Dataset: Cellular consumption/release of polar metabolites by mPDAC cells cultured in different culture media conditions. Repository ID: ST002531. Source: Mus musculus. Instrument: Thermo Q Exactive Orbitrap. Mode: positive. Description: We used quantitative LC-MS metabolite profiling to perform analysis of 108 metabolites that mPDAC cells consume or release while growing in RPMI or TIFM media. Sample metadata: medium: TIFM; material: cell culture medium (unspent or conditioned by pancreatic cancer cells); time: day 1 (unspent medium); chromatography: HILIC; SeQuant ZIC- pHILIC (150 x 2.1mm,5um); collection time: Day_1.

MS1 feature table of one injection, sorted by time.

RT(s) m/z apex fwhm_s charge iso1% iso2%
847 638.078 6.2e4 19 - - -
847 359.165 6.1e4 10 - - -
847 363.047 6.1e4 21 - - -
847 197.097 5.9e4 21 - - -
847 89.098 5.9e4 14 - - -
847 174.113 5.0e4 24 - - -
847 209.076 4.6e4 17 - - -
847 155.138 4.5e4 13 - - -
847 523.464 4.4e4 23 - - -
848 266.135 1.1e5 31 - - -
848 315.159 5.5e4 30 - - -
848 213.095 5.0e4 56 - - -
848 297.042 4.8e4 17 - - -
848 553.873 4.2e4 10 - - -
849 147.120 2.2e5 18 - - -
849 147.131 8.6e4 16 - - -
849 142.098 3.7e4 10 - - -
851 130.093 7.3e4 17 - - -
851 171.138 5.1e4 22 - - -
851 215.103 4.0e4 11 - - -
852 147.122 9.1e4 17 - - -
852 159.513 5.1e4 11 - - -
852 159.077 4.1e4 10 - - -
855 176.092 4.7e4 19 - - -
857 335.159 5.3e4 51 - - -
858 212.106 8.4e4 17 - - -
858 316.189 7.9e4 16 - - -
859 137.083 4.3e4 81 - - -
862 342.203 3.6e4 19 - - -
863 273.961 6.3e4 19 - - -
863 106.972 4.1e4 70 - - -
863 136.049 4.0e4 16 - - -
863 258.182 3.8e4 18 - - -
864 74.079 2.6e5 7 - - -
864 168.077 4.4e4 21 - - -
864 159.575 4.3e4 31 - - -
865 131.082 4.9e4 7 - - -
865 164.137 4.6e4 17 - - -
866 181.205 1.0e5 6 - - -
866 213.160 8.2e4 18 - - -
